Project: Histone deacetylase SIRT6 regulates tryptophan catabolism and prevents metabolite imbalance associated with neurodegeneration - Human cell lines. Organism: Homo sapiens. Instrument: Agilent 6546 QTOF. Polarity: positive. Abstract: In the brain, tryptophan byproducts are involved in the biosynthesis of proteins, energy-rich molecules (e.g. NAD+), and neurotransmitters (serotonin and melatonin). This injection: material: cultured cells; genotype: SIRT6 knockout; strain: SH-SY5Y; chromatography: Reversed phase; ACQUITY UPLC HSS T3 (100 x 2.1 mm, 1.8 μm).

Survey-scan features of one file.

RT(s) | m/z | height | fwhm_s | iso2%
554 | 861.267 | 1.9e4 | 16 | -
554 | 894.469 | 1.9e4 | 20 | -
554 | 929.249 | 1.9e4 | 11 | -
554 | 830.759 | 1.9e4 | 14 | -
555 | 968.175 | 2.8e4 | 18 | -
555 | 894.509 | 2.7e4 | 15 | -
555 | 929.449 | 2.6e4 | 15 | -
555 | 830.220 | 2.6e4 | 30 | -
555 | 895.156 | 2.5e4 | 30 | -
555 | 860.602 | 2.4e4 | 15 | -
555 | 894.430 | 2.4e4 | 18 | -
555 | 930.206 | 2.4e4 | 19 | -
555 | 893.624 | 2.4e4 | 19 | -
555 | 929.929 | 2.3e4 | 14 | -
555 | 930.889 | 2.3e4 | 6 | -
555 | 894.547 | 2.3e4 | 11 | -
555 | 895.313 | 2.3e4 | 14 | -
555 | 829.973 | 2.2e4 | 15 | -
555 | 930.088 | 2.1e4 | 15 | -
555 | 929.569 | 2.1e4 | 19 | -
555 | 929.970 | 2.1e4 | 18 | -
555 | 860.824 | 2.1e4 | 9 | -
555 | 968.301 | 2.0e4 | 15 | -
555 | 930.973 | 2.0e4 | 11 | -
555 | 830.046 | 2.0e4 | 14 | -
555 | 861.342 | 2.0e4 | 14 | -
555 | 829.937 | 2.0e4 | 9 | -
555 | 929.890 | 2.0e4 | 10 | -
555 | 861.231 | 2.0e4 | 13 | -
555 | 830.084 | 2.0e4 | 16 | -
555 | 805.917 | 1.9e4 | 45 | -
555 | 860.530 | 1.9e4 | 15 | -
555 | 861.047 | 1.8e4 | 15 | -
555 | 930.009 | 1.8e4 | 19 | -
555 | 832.798 | 1.8e4 | 15 | -
555 | 801.389 | 1.7e4 | 6 | -
557 | 186.221 | 1.3e5 | 8 | -
557 | 893.778 | 3.0e4 | 16 | -
557 | 860.638 | 2.8e4 | 15 | -
557 | 893.700 | 2.8e4 | 18 | -
